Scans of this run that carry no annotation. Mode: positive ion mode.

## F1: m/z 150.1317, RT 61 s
{90.9759 (6) 93.0682 (8) 95.0679 (9) 106.0602 (7) 108.0804 (7) 110.0444 (7) 116.9273 (6) 119.0004 (6) 120.0832 (11) 122.1009 (7) 122.9556 (7) 134.0964 (80) 134.9504 (9) 135.1048 (100) 136.1067 (8) 136.9366 (9) 137.1114 (9) 148.1106 (7)}

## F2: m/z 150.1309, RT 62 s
{106.0623 (9) 119.0699 (5) 120.0808 (21) 121.0915 (8) 133.0751 (8) 134.0963 (38) 134.9498 (9) 135.1051 (100) 136.1069 (35) 150.1314 (15)}

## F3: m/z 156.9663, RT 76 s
{88.9505 (12) 89.9387 (13) 98.9369 (16) 102.9537 (13) 106.9640 (16) 110.0695 (13) 110.9775 (10) 115.9698 (15) 118.9244 (10) 124.9737 (23) 131.9960 (13) 133.9791 (100) 134.9454 (12) 138.9844 (11) 140.9551 (11) 142.9849 (21) 152.9599 (13) 155.0775 (13)}

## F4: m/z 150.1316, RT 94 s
{90.9019 (8) 93.0702 (9) 94.0674 (24) 106.0624 (4) 107.0733 (10) 116.9296 (10) 120.0811 (34) 134.0319 (9) 134.0974 (100) 134.9429 (11) 135.1039 (81) 135.9859 (8) 136.1090 (19) 150.1295 (20)}

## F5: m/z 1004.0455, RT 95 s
{218.8524 (5) 822.7379 (6) 908.8558 (14) 912.4471 (10) 926.8953 (7) 943.9885 (100) 944.1226 (13) 944.9644 (12) 945.0103 (22) 945.0591 (13) 945.9890 (6) 947.3282 (5) 983.6873 (4) 985.5232 (10) 987.6985 (5)}

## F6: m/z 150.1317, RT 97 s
{93.9439 (13) 106.0624 (9) 106.9641 (11) 107.0752 (7) 110.9755 (8) 120.0821 (34) 121.0883 (11) 122.0185 (11) 132.0807 (9) 134.0967 (32) 134.9459 (7) 135.1037 (100) 135.1587 (6) 136.1086 (9) 138.8226 (4) 146.0304 (7) 148.1108 (8) 150.1316 (12)}

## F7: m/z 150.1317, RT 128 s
{89.9406 (9) 107.0701 (13) 120.0829 (21) 123.0970 (5) 134.0981 (29) 135.1041 (100) 136.1072 (17) 148.1084 (15)}

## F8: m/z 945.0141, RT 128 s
{57.0641 (38) 413.2722 (90) 517.0003 (100) 697.7039 (57) 701.7153 (44) 703.7411 (50) 724.1279 (68) 739.2978 (79) 750.7866 (38) 768.6577 (40) 769.8554 (72) 770.6895 (51) 775.9802 (43) 788.0289 (50) 798.0550 (51) 867.5372 (53) 925.9326 (32) 929.3997 (32)}

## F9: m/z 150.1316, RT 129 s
{60.0640 (5) 91.0594 (12) 105.0726 (11) 116.9340 (10) 118.0600 (4) 120.0830 (21) 122.0943 (7) 134.0968 (67) 134.1240 (6) 134.9366 (9) 135.1033 (100) 136.1110 (17) 150.1302 (24)}

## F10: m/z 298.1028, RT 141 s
{109.0510 (16) 119.0365 (16) 136.0620 (100) 137.0696 (16) 138.9329 (17) 168.9240 (13) 174.9887 (16) 176.8973 (18) 177.9099 (16) 193.0247 (14) 198.9169 (17) 199.8611 (16) 203.0133 (19) 226.9638 (14) 234.9115 (21) 256.2638 (16) 267.9556 (20) 270.9250 (15)}

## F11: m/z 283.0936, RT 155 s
{94.0423 (9) 136.0626 (100) 136.9228 (9) 137.0639 (18) 151.0094 (10) 163.1529 (8) 177.0269 (9) 181.9057 (8) 184.9352 (8) 186.0275 (10) 194.8732 (8) 204.9487 (10) 218.9378 (9) 244.8980 (9) 245.0662 (10) 252.9104 (10) 263.9044 (9) 269.9263 (10)}

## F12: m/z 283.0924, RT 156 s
{119.0345 (9) 131.1104 (9) 134.9424 (8) 136.0613 (100) 137.0666 (10) 143.0016 (8) 152.9919 (7) 176.9634 (7) 200.8864 (9) 212.9254 (10) 226.9037 (7) 227.8887 (9) 230.1501 (8) 245.9002 (9) 247.9847 (11) 255.8942 (8) 256.9458 (9) 269.8973 (8)}

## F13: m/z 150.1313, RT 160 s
{88.9618 (5) 106.0726 (8) 107.0701 (6) 116.9290 (9) 118.0662 (6) 120.0823 (20) 121.0835 (8) 133.0889 (7) 134.0970 (40) 135.1044 (100) 136.1100 (5) 138.0896 (6) 138.9815 (6) 148.1059 (5)}

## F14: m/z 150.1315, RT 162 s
{94.0655 (8) 102.0451 (6) 107.0724 (18) 116.9328 (9) 118.0613 (8) 119.9620 (10) 120.0823 (19) 129.0223 (9) 133.0901 (11) 134.0972 (54) 135.1044 (100) 135.1286 (11) 136.1122 (7) 150.1303 (10)}

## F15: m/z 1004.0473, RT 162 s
{107.9657 (18) 305.2038 (15) 681.0252 (17) 762.7046 (21) 798.1391 (21) 806.6740 (23) 825.4345 (14) 838.8162 (26) 870.8638 (16) 887.9073 (7) 933.6391 (8) 940.9443 (6) 943.9802 (100) 944.1619 (12) 944.8247 (12) 945.0121 (25) 945.1122 (6) 945.9996 (14)}

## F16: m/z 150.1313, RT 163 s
{91.0519 (6) 107.0855 (6) 107.9626 (6) 115.0544 (4) 119.0787 (6) 120.0784 (13) 122.0966 (6) 134.0971 (30) 135.1042 (100) 135.1286 (5) 136.1085 (22) 138.9751 (5) 150.1279 (11)}

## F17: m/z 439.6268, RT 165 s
{136.0635 (100) 152.0548 (13) 158.0449 (19) 194.9178 (10) 216.0889 (19) 240.9188 (10) 293.0204 (11) 332.0738 (22) 342.2419 (11) 354.0648 (10) 355.9021 (11) 358.9044 (11) 359.3834 (13) 398.3315 (10) 405.3568 (14) 411.2077 (11) 420.1666 (11) 436.3472 (12)}

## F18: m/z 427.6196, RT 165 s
{112.0501 (38) 136.0607 (100) 140.0706 (13) 141.0498 (15) 161.0586 (14) 216.0946 (24) 217.0838 (14) 227.0748 (13) 238.0024 (17) 258.8893 (13) 301.9135 (16) 332.0742 (41) 334.2374 (15) 354.8779 (14) 360.2479 (13) 382.8553 (14) 386.8257 (13) 408.0418 (14)}

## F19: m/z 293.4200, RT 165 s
{109.0801 (12) 116.9686 (12) 136.0637 (100) 155.0023 (12) 177.9710 (14) 178.0984 (13) 180.9221 (12) 186.0494 (17) 194.9956 (12) 198.0758 (13) 205.0059 (14) 206.9338 (16) 208.1408 (13) 215.9506 (19) 216.0939 (13) 252.1643 (13) 259.9279 (15) 267.9133 (15)}

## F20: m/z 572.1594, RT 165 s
{101.0745 (18) 109.0656 (12) 123.0464 (11) 152.0587 (100) 153.0661 (11) 207.0724 (20) 262.9720 (13) 293.1260 (13) 305.1033 (11) 318.9034 (12) 323.0706 (15) 327.9979 (26) 353.9487 (13) 368.6861 (16) 422.1761 (14) 435.3916 (13) 513.1570 (15) 563.7943 (22)}

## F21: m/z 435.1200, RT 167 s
{116.0739 (15) 136.0634 (100) 137.0634 (19) 155.0493 (13) 167.0771 (16) 203.1011 (17) 216.0889 (14) 274.9426 (25) 305.0432 (15) 312.1516 (13) 312.8444 (13) 313.0274 (16) 326.1261 (16) 334.1572 (14) 355.1926 (13) 370.8711 (15) 424.9937 (13) 426.1967 (13)}

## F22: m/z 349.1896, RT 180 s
{104.1039 (89) 157.0206 (74) 161.0992 (85) 162.0681 (74) 231.9558 (65) 238.0236 (64) 242.9119 (64) 252.9389 (64) 254.1272 (68) 261.9239 (62) 264.9732 (83) 268.8749 (94) 274.7083 (70) 277.9138 (79) 278.9034 (100) 285.8896 (96) 308.9003 (94) 312.8830 (91)}

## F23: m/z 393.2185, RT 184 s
{112.9909 (75) 120.0775 (70) 126.9824 (63) 128.0792 (69) 142.0180 (65) 149.0261 (100) 187.0087 (59) 191.0720 (61) 194.9316 (63) 223.0382 (60) 235.9312 (73) 238.9303 (67) 257.9517 (66) 260.8589 (65) 261.1419 (64) 266.1440 (63) 295.9124 (76) 327.9292 (86)}

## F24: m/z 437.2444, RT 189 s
{115.0885 (14) 145.0628 (12) 170.1029 (10) 170.9918 (15) 209.0777 (13) 211.1403 (11) 231.0323 (16) 242.1434 (12) 258.0508 (11) 270.9675 (12) 282.2169 (14) 285.8829 (16) 298.9213 (12) 307.8065 (15) 337.9001 (13) 342.2527 (12) 366.8730 (16) 437.2418 (100)}

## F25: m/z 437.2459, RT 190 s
{167.0360 (82) 181.0747 (100) 186.0602 (69) 193.1326 (65) 201.1207 (82) 209.0750 (62) 239.1520 (61) 247.0675 (68) 248.0444 (66) 262.1883 (74) 277.0853 (59) 306.2271 (78) 311.2520 (65) 313.8238 (80) 325.0992 (60) 335.8912 (90) 375.1337 (59) 376.3643 (61)}

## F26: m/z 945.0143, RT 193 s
{107.9626 (84) 207.0941 (64) 235.0914 (73) 338.1307 (61) 433.4708 (50) 669.2255 (27) 728.6550 (69) 757.9746 (84) 759.0325 (27) 760.9472 (30) 761.3260 (42) 767.6815 (100) 806.0471 (91) 881.6625 (45) 922.0732 (70) 936.2561 (42) 942.9603 (73) 945.0015 (69)}

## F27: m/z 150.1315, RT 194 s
{92.0516 (5) 104.0552 (4) 105.0584 (5) 106.0644 (5) 120.0818 (20) 122.0900 (5) 132.0793 (5) 134.0972 (51) 135.1046 (100) 135.1356 (4) 136.1100 (16) 137.1115 (5) 137.1768 (4)}

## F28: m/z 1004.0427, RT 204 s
{107.9655 (19) 333.1646 (18) 351.1533 (13) 574.8242 (8) 747.9317 (23) 749.1786 (9) 766.1765 (22) 832.2008 (13) 843.0753 (13) 846.2969 (15) 850.5981 (13) 877.4007 (12) 917.2265 (12) 941.9334 (16) 943.9909 (100) 944.2436 (10) 945.0077 (29) 945.1734 (13)}

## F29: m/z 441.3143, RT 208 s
{96.9986 (6) 116.0713 (33) 123.0837 (7) 185.0380 (8) 185.1652 (100) 197.0377 (6) 213.1257 (7) 213.1602 (41) 219.1056 (6) 229.1551 (6) 230.1548 (9) 257.9005 (7) 268.8846 (7) 279.0197 (8) 291.0000 (6) 306.8783 (6) 321.1281 (7) 338.8920 (7)}

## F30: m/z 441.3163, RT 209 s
{116.0703 (91) 180.1170 (8) 185.1653 (100) 190.1266 (10) 199.1810 (13) 209.0833 (11) 209.1379 (8) 213.1602 (71) 214.1685 (16) 229.1561 (19) 230.1557 (14) 235.0392 (10) 253.2299 (9) 269.1945 (8) 318.3060 (10) 369.1212 (8) 384.8665 (8) 439.1778 (14)}

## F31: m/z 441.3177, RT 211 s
{116.0700 (53) 126.0511 (27) 169.0480 (19) 185.1654 (91) 199.1810 (21) 213.1613 (100) 233.0846 (22) 253.1667 (18) 282.2234 (18) 294.1316 (19) 321.1957 (19) 330.1276 (23) 339.1814 (19) 340.1240 (18) 371.7873 (18) 385.8628 (21) 403.9030 (21) 439.2303 (27)}

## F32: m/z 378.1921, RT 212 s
{128.0453 (20) 135.0106 (17) 139.0342 (17) 179.0156 (19) 196.0082 (18) 202.0557 (18) 203.9356 (23) 243.1872 (20) 260.0012 (21) 275.1539 (100) 276.1747 (21) 291.1603 (23) 294.9103 (23) 304.1612 (19) 319.1184 (18) 326.8630 (18) 333.1635 (17) 334.1860 (20)}

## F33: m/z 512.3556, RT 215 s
{143.1216 (19) 144.1248 (10) 171.1150 (100) 185.1248 (11) 199.1834 (17) 200.1904 (10) 214.1586 (10) 263.0656 (11) 284.2005 (32) 285.1534 (9) 365.2207 (10) 367.0028 (10) 386.9587 (11) 390.2306 (13) 401.3160 (10) 418.9477 (11) 435.1631 (10) 439.2245 (11)}

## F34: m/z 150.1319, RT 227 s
{91.0524 (7) 94.0713 (5) 105.0605 (6) 106.0638 (9) 106.0952 (5) 107.0752 (5) 109.9380 (4) 118.0645 (5) 119.0895 (5) 120.0795 (12) 121.0846 (5) 133.0821 (5) 134.0975 (67) 134.1252 (6) 135.1046 (100) 135.1338 (4) 136.1081 (14) 150.1286 (19)}

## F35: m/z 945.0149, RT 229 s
{301.0978 (58) 374.1898 (59) 377.6625 (47) 439.1909 (49) 515.2280 (36) 527.7758 (42) 528.2788 (33) 557.1319 (33) 586.7858 (46) 672.8185 (57) 715.8669 (51) 777.7719 (40) 793.1881 (41) 798.2462 (49) 868.6865 (47) 888.5778 (45) 906.7935 (47) 923.1974 (100)}

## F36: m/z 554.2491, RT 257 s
{111.0448 (22) 135.0848 (18) 137.0626 (19) 181.1176 (20) 183.1400 (18) 184.0716 (18) 213.1638 (25) 249.1892 (24) 260.0562 (20) 277.1803 (100) 278.1813 (41) 295.1820 (24) 309.1909 (20) 348.9531 (20) 351.2216 (42) 364.2123 (31) 369.9176 (21) 420.9094 (23)}

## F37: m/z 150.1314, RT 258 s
{93.0664 (4) 97.9911 (5) 107.0876 (4) 108.0818 (5) 116.9321 (7) 117.0593 (4) 120.0799 (18) 134.0975 (43) 135.1046 (100) 136.1067 (20)}

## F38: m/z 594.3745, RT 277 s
{104.1088 (27) 132.1004 (18) 141.0899 (10) 163.1085 (11) 251.0907 (11) 321.0890 (10) 373.4125 (11) 393.1805 (10) 407.0331 (10) 469.8322 (10) 545.1714 (10) 558.3404 (40) 559.3477 (23) 576.3557 (100) 576.5242 (10) 577.3514 (34) 587.2149 (10) 594.3683 (18)}

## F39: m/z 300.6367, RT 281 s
{105.0718 (89) 123.1216 (48) 129.0607 (47) 169.0765 (47) 207.1082 (44) 208.1090 (47) 213.1257 (48) 216.1580 (46) 221.1180 (44) 230.1200 (53) 231.1427 (49) 233.1120 (50) 235.9097 (54) 244.1326 (100) 253.1105 (47) 253.1412 (53) 270.9084 (45) 280.9044 (46)}

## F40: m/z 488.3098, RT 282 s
{125.0968 (20) 157.1005 (13) 209.1382 (14) 212.1205 (13) 241.1905 (14) 289.8809 (17) 319.2501 (14) 337.2538 (17) 343.1738 (13) 412.2846 (19) 413.2664 (73) 414.2765 (19) 431.2926 (30) 452.2760 (14) 470.2867 (100) 471.2925 (42) 472.2957 (15) 474.2619 (16)}

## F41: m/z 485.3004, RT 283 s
{159.0848 (19) 172.9622 (18) 197.0798 (20) 201.1093 (24) 313.1648 (22) 337.2552 (46) 339.2294 (18) 354.9751 (20) 407.0894 (30) 412.2837 (100) 413.2877 (25) 423.2519 (20) 430.2949 (40) 448.2939 (22) 448.3216 (27) 456.2488 (34) 470.2998 (35) 479.4706 (20)}

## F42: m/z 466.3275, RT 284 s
{133.1020 (22) 135.1171 (19) 158.0820 (19) 159.1192 (39) 185.1329 (31) 199.1494 (30) 209.1334 (44) 213.1644 (39) 214.1673 (25) 225.1624 (21) 227.1445 (59) 229.1553 (19) 237.1740 (25) 255.1704 (19) 319.2436 (46) 337.2538 (100) 338.2578 (22) 412.2856 (75)}

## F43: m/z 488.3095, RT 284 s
{107.9688 (46) 109.0634 (56) 119.0504 (48) 155.1113 (58) 180.0478 (47) 185.0869 (48) 188.7983 (53) 207.1399 (45) 265.1191 (82) 284.0453 (46) 299.1189 (47) 309.1663 (57) 331.9272 (48) 377.9643 (55) 413.2690 (77) 422.1022 (59) 470.2880 (100) 471.2958 (57)}

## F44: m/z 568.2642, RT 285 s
{98.9905 (17) 131.0969 (19) 141.0640 (17) 184.0352 (17) 193.1243 (19) 249.1873 (17) 277.1812 (100) 278.1858 (38) 351.2194 (57) 352.2247 (31) 364.2136 (25) 371.9682 (19) 388.3890 (18) 408.0338 (17) 431.1784 (43) 518.1915 (26) 522.0857 (18) 565.2656 (27)}

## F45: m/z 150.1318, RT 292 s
{119.0760 (5) 120.0813 (18) 134.0964 (42) 135.1046 (100) 136.1074 (17)}

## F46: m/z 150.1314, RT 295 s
{107.0740 (5) 117.0716 (5) 120.0817 (18) 121.0920 (4) 134.0966 (64) 135.1045 (100) 136.1079 (12)}

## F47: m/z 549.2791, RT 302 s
{133.9694 (34) 169.0429 (35) 201.0407 (36) 213.0124 (38) 215.1351 (32) 238.1157 (35) 300.1349 (42) 309.1591 (31) 345.0638 (35) 347.1891 (40) 349.1925 (34) 350.8289 (31) 385.1948 (38) 439.1587 (52) 441.1948 (36) 461.2912 (31) 531.3134 (34) 547.2488 (100)}

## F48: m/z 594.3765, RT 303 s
{104.1077 (99) 123.0771 (69) 132.1024 (96) 147.1193 (100) 156.9383 (79) 165.0611 (80) 281.1779 (94) 303.1918 (96) 318.0222 (76) 323.1283 (83) 338.1670 (77) 359.2207 (81) 364.9655 (73) 384.0979 (93) 400.2238 (80) 417.2137 (74) 437.4572 (71) 562.4569 (70)}

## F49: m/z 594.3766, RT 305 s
{104.1090 (100) 132.1029 (57) 135.0037 (37) 153.0928 (30) 163.0196 (30) 258.8955 (27) 259.2000 (30) 295.0951 (29) 346.1776 (34) 353.2374 (28) 367.2047 (29) 376.9280 (30) 453.1465 (34) 455.9597 (36) 522.2172 (32) 528.2924 (27) 576.3480 (58) 577.3629 (43)}

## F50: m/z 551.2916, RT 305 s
{104.1060 (11) 191.0692 (12) 252.0440 (11) 298.1146 (15) 313.1522 (11) 319.9990 (13) 333.1089 (13) 343.9410 (11) 359.1304 (11) 395.4810 (14) 409.1799 (14) 441.1712 (19) 442.4834 (14) 507.8103 (11) 509.9518 (14) 510.2079 (12) 549.2652 (43) 551.2850 (100)}

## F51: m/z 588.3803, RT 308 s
{104.1077 (21) 133.1050 (14) 175.0360 (16) 184.0738 (100) 185.0787 (12) 240.0945 (15) 258.1071 (17) 263.1977 (14) 278.9433 (18) 315.0764 (13) 331.2609 (12) 375.1103 (15) 378.8739 (12) 383.8212 (12) 405.3000 (12) 454.8299 (13) 535.0977 (15) 571.3645 (16)}

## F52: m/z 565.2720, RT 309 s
{121.1003 (11) 122.0636 (12) 132.9834 (11) 157.1030 (12) 185.0462 (11) 197.0881 (12) 262.1849 (14) 277.1116 (12) 279.0730 (12) 291.0612 (11) 347.2263 (11) 409.1357 (13) 410.8805 (14) 425.9132 (13) 427.1627 (15) 439.1599 (100) 440.1559 (29) 441.1705 (38)}

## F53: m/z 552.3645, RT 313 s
{104.1069 (100) 115.9665 (16) 132.1032 (47) 133.1074 (14) 178.1047 (14) 184.0888 (14) 307.1436 (14) 323.1465 (18) 341.1530 (15) 361.2108 (19) 368.3728 (14) 397.3510 (17) 425.2442 (14) 475.0448 (14) 534.3422 (47) 535.3464 (29) 549.2617 (18) 550.3356 (39)}

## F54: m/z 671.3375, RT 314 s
{137.0532 (67) 259.1356 (76) 267.1155 (79) 295.1120 (67) 339.1082 (64) 347.1185 (90) 373.2239 (90) 392.7266 (79) 413.2557 (90) 467.2644 (70) 486.4942 (71) 500.9940 (83) 505.6866 (64) 536.8252 (74) 552.9072 (96) 583.7859 (69) 584.1370 (100) 597.8088 (71)}

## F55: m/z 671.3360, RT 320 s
{104.1062 (12) 105.0668 (27) 121.1027 (14) 133.1007 (13) 161.1399 (11) 187.1098 (11) 209.0868 (15) 211.1176 (11) 215.1780 (12) 239.1719 (14) 257.1857 (21) 270.1137 (11) 275.2125 (11) 399.2301 (12) 401.2288 (13) 484.9691 (13) 493.2788 (14) 671.3293 (100)}

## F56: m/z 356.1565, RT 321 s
{131.0015 (30) 145.0151 (14) 147.0322 (36) 156.0366 (17) 158.9952 (48) 184.0840 (14) 191.0269 (18) 194.0957 (32) 201.0025 (19) 228.0586 (44) 237.0628 (21) 259.0594 (14) 267.1162 (15) 275.0475 (15) 275.1214 (100) 293.0575 (26) 313.1535 (31) 331.1638 (19)}

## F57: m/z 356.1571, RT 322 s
{147.0286 (20) 149.0121 (30) 156.0362 (89) 158.9978 (43) 191.0209 (28) 191.1327 (21) 194.0945 (49) 219.0559 (25) 228.0589 (47) 229.0675 (24) 232.9361 (20) 275.1253 (100) 277.1218 (22) 293.0543 (42) 294.0612 (30) 311.0708 (34) 313.1464 (23) 335.0686 (23)}

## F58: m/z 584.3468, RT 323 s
{104.1063 (14) 105.1095 (7) 107.9688 (9) 124.9966 (9) 129.0789 (7) 133.0592 (8) 173.1298 (7) 184.0752 (100) 185.0760 (9) 258.1132 (9) 298.1491 (11) 321.1676 (7) 334.8816 (7) 339.1488 (7) 392.9991 (7) 566.3428 (15) 567.3262 (12) 568.3395 (12)}

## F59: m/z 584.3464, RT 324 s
{104.1069 (23) 109.1009 (9) 124.9982 (15) 135.0847 (9) 179.1064 (8) 184.0735 (100) 185.0769 (12) 205.1569 (9) 235.0640 (8) 251.1287 (9) 314.9742 (8) 327.9330 (8) 344.0298 (8) 390.9857 (8) 476.0994 (8) 528.1967 (7) 566.3253 (19) 582.3257 (14)}

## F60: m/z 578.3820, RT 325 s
{104.1070 (85) 115.0800 (22) 149.0132 (25) 159.1200 (28) 164.0759 (26) 194.0297 (23) 213.1347 (22) 229.1126 (22) 293.1362 (20) 294.1456 (22) 306.1595 (24) 380.3865 (29) 381.8629 (28) 393.2320 (23) 443.2334 (23) 560.3638 (100) 561.3679 (66) 576.3604 (69)}

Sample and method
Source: Acropora yongei
Instrument: maXis
Method: C18 UPLC, positive ESI, maXis Q-TOF
Extract: 70% methanol
Material: coral tissue extract
Title: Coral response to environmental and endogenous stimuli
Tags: coral, bleaching, growth, ontogeny
